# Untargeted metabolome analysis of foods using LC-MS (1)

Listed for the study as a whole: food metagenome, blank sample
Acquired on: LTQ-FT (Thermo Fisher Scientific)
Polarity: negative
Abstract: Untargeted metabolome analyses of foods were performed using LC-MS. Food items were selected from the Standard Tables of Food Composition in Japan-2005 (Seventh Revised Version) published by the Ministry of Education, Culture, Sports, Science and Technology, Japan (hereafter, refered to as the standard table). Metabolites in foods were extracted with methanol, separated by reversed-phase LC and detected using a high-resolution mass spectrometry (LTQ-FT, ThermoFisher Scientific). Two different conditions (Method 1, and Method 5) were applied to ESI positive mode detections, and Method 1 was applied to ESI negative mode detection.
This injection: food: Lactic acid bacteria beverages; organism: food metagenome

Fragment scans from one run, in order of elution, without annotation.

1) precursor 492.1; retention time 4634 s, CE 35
Ion m/z	abundance
254.3	4
308.0	4
403.4	4
445.3	11
454.2	33
455.2	21
456.3	100
473.6	8
474.4	6

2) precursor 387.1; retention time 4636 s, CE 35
Ion m/z	abundance
341.1	100
359.3	5
369.1	28

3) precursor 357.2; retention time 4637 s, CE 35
Ion m/z	abundance
277.2	100
278.3	6
339.3	28

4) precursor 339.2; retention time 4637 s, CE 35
Ion m/z	abundance
183.0	33
184.0	6
197.1	6
293.2	9
295.1	9
311.3	6
321.3	100
323.3	21

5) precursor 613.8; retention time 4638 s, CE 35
Ion m/z	abundance
226.4	4
243.2	8
243.9	6
268.1	11
271.5	9
283.4	12
315.8	9
331.0	7
343.2	15
387.3	11
441.9	19
492.5	37
505.1	12
506.4	12
511.3	11
517.1	22
526.2	12
526.9	7
539.3	6
540.1	25
541.1	44
542.4	11
545.2	8
547.8	22
567.3	83
568.2	19
569.0	9
577.1	18
578.4	100
582.4	18
595.3	84
595.9	59
613.8	27

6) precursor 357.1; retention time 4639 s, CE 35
Ion m/z	abundance
277.2	100
339.4	26
341.2	6

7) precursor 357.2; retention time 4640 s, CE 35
Ion m/z	abundance
277.3	100
278.3	6
339.3	23

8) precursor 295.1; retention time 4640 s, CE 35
Ion m/z	abundance
110.9	5
113.1	10
114.7	17
125.1	7
127.1	16
132.2	6
133.2	11
137.8	8
139.1	7
142.9	20
145.2	5
151.0	11
161.0	46
165.0	5
207.1	4
210.0	4
233.2	5
235.0	16
237.1	11
239.4	8
248.5	5
249.2	7
251.1	61
253.4	26
257.9	4
259.6	5
267.2	8
277.2	100
279.0	9

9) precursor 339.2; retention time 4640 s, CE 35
Ion m/z	abundance
169.9	5
183.1	38
197.0	6
253.0	4
293.1	10
295.2	15
303.4	5
321.2	100
323.4	29
339.2	8

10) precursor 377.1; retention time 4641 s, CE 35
Ion m/z	abundance
161.1	6
215.0	13
285.1	5
307.3	4
331.0	6
333.1	5
341.2	100
343.5	8
358.6	24
359.4	20

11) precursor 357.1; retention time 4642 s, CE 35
Ion m/z	abundance
277.2	100
339.3	25
341.4	6

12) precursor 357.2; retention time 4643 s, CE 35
Ion m/z	abundance
277.2	100
278.2	5
339.2	33

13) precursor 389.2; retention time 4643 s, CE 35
Ion m/z	abundance
162.7	6
191.1	6
201.2	8
205.1	23
219.1	17
233.2	11
247.1	12
257.1	13
261.1	27
273.2	5
275.3	13
287.1	12
289.3	30
297.4	7
301.4	20
303.2	9
315.2	15
325.1	5
329.2	15
341.3	5
343.0	6
345.2	7
352.1	5
353.1	35
357.3	8
371.3	100
372.3	8
373.5	14
374.8	6

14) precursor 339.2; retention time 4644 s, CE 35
Ion m/z	abundance
183.1	45
184.0	9
293.3	5
295.2	11
311.2	4
321.2	100
322.0	4
323.4	6

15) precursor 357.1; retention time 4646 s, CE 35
Ion m/z	abundance
277.2	100
339.4	27
341.2	6

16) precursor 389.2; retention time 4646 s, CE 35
Ion m/z	abundance
129.2	5
171.1	10
187.2	15
191.0	7
205.2	24
213.1	9
218.0	5
219.1	18
227.3	5
233.1	18
245.2	9
247.2	9
259.1	5
261.2	34
271.4	7
275.3	24
287.1	12
289.3	58
293.1	6
299.1	8
301.5	7
303.4	9
309.6	5
310.3	5
327.9	10
329.3	15
332.4	8
341.3	4
343.2	28
345.3	8
353.2	12
357.6	6
361.2	8
371.2	100
372.3	10
373.3	5

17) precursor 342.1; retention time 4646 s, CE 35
Ion m/z	abundance
118.9	4
179.0	11
180.0	18
193.0	6
252.3	4
279.3	27
295.3	14
296.3	11
297.4	11
298.3	8
305.2	15
323.3	100
324.4	48
325.3	18

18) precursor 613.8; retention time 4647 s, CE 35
Ion m/z	abundance
271.2	18
298.8	7
301.2	9
302.7	14
314.1	23
323.1	7
327.5	15
339.6	7
383.4	18
387.3	24
408.2	15
415.3	9
421.4	15
429.6	35
474.5	9
490.5	45
496.6	25
498.0	15
511.4	19
524.7	9
530.3	12
533.1	10
536.3	26
554.2	27
567.0	17
568.3	40
568.9	14
569.9	60
571.4	30
572.1	9
575.5	25
577.9	100
578.8	29
595.5	96
596.4	42
597.8	54

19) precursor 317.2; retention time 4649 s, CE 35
Ion m/z	abundance
299.3	100

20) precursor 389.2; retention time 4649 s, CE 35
Ion m/z	abundance
115.1	11
157.0	7
170.8	8
185.2	8
187.1	9
191.2	8
219.2	33
227.3	9
233.1	28
247.1	8
259.2	5
261.3	23
275.3	28
287.2	5
289.3	43
301.4	10
303.3	16
315.3	15
317.2	13
321.0	7
339.3	5
343.2	10
345.3	13
346.2	5
347.3	6
352.0	5
353.4	12
371.3	100
372.2	9

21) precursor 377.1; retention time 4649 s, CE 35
Ion m/z	abundance
161.1	8
215.0	4
287.3	7
293.1	4
333.0	14
341.1	100
344.3	5
349.2	5
358.3	13
359.3	20
361.4	8

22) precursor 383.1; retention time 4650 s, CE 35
Ion m/z	abundance
267.3	5
299.2	5
323.2	44
325.3	6
338.8	7
341.1	100
364.8	5
365.4	6

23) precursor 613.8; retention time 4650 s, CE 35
Ion m/z	abundance
223.0	7
272.0	14
337.2	9
339.4	19
342.0	14
351.9	9
363.6	5
367.5	5
412.2	13
429.2	4
465.3	10
470.2	7
491.6	9
500.4	8
516.2	8
524.0	31
525.2	10
530.0	15
531.4	28
539.1	16
542.1	4
545.3	17
550.0	56
551.6	16
555.4	16
559.5	19
567.1	100
568.0	47
569.6	58
577.5	23
578.2	33
581.1	20
595.1	63
596.1	57
596.9	7
614.1	12

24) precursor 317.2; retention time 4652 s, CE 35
Ion m/z	abundance
299.3	100

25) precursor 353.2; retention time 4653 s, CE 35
Ion m/z	abundance
183.1	7
259.3	13
283.2	5
294.6	4
307.0	7
309.2	10
311.3	5
335.2	100
337.3	40

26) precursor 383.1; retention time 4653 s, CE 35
Ion m/z	abundance
323.2	40
325.4	4
339.2	8
341.2	100
365.3	12

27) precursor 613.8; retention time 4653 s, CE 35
Ion m/z	abundance
255.4	10
283.1	14
288.1	11
341.0	10
353.3	4
389.1	26
414.3	13
431.2	11
437.9	12
442.6	10
455.6	18
481.4	11
482.3	16
498.0	7
500.8	12
513.3	12
521.7	8
525.4	18
551.4	31
553.4	5
554.2	8
558.8	33
567.2	100
568.0	33
568.8	33
569.7	54
595.4	33
596.6	17
605.1	16

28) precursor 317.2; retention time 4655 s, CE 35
Ion m/z	abundance
299.3	100
301.3	4

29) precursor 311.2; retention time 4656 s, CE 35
Ion m/z	abundance
170.0	5
183.0	100
184.1	14
196.9	8
198.0	5
247.1	15
249.3	14
265.2	5
267.3	37
293.2	55
311.3	19

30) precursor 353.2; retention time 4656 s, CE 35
Ion m/z	abundance
259.3	24
295.2	5
309.1	11
317.2	6
335.3	100
336.4	6
337.2	24

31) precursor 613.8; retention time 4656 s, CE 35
Ion m/z	abundance
185.0	7
209.3	75
243.9	11
251.2	10
255.0	19
269.1	10
323.0	11
341.3	18
382.8	21
452.2	10
457.4	12
477.8	8
506.1	18
517.5	17
524.3	17
530.0	14
531.3	17
539.4	12
543.7	13
545.7	8
551.6	31
552.8	7
557.1	91
567.2	100
568.0	35
569.1	7
574.7	15
576.8	8
577.5	22
578.5	21
584.9	36
589.1	22
593.4	9
595.0	72
595.7	17
614.0	7

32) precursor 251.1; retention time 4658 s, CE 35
Ion m/z	abundance
85.0	9
86.8	2
88.9	4
97.0	3
98.9	3
100.9	4
104.9	2
113.0	2
118.9	2
126.9	2
145.2	2
149.2	4
151.0	3
159.1	2
161.0	3
178.9	13
180.2	2
182.9	3
185.2	2
189.2	3
191.3	4
192.9	4
197.4	3
203.3	2
205.0	2
207.1	15
208.2	2
209.3	19
213.9	4
215.0	16
216.1	2
222.0	8
223.1	25
225.1	2
233.0	16
251.1	100

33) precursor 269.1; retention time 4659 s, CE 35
Ion m/z	abundance
143.0	5
151.0	4
167.1	4
177.9	7
178.8	4
184.9	9
191.0	9
196.9	8
201.1	4
207.3	49
211.2	5
215.1	5
223.3	11
225.2	43
226.6	9
237.0	6
245.1	5
251.2	100

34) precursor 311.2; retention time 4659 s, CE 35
Ion m/z	abundance
183.0	100
183.9	25
197.1	13
247.1	5
249.3	7
251.4	4
267.3	33
275.3	4
293.3	83
311.3	16

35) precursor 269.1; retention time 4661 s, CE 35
Ion m/z	abundance
99.0	5
143.0	4
155.2	5
195.3	6
197.2	4
205.5	5
207.2	32
208.8	10
211.2	9
223.1	6
225.3	78
241.2	4
250.6	12
251.2	100
253.1	12
254.2	5
269.1	8

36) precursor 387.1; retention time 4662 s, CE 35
Ion m/z	abundance
307.3	9
341.1	100
343.2	5
368.3	9
369.4	19

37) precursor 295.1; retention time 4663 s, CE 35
Ion m/z	abundance
101.1	10
113.0	31
114.9	16
119.0	10
125.2	9
126.9	11
131.1	12
143.1	42
161.0	56
165.0	24
169.1	20
181.2	17
193.4	12
194.2	17
197.1	19
204.9	11
209.0	9
210.1	7
215.0	6
217.0	8
233.1	8
235.2	22
237.3	44
238.2	16
239.2	11
249.2	15
250.3	32
251.4	93
252.5	17
253.3	15
260.0	19
267.2	9
276.7	38
277.4	100
279.1	25
280.1	10

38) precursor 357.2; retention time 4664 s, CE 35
Ion m/z	abundance
277.2	39
313.2	7
323.4	11
339.3	100
341.4	13

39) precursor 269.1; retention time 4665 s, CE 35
Ion m/z	abundance
93.0	9
110.9	8
113.1	6
125.0	5
149.0	6
167.2	6
179.1	5
185.1	4
195.2	7
207.2	59
208.8	9
210.9	9
220.9	8
223.2	7
225.2	71
226.1	10
227.1	20
233.1	7
241.1	17
251.2	100

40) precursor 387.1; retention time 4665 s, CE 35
Ion m/z	abundance
307.4	11
341.2	100
369.3	16
371.5	6
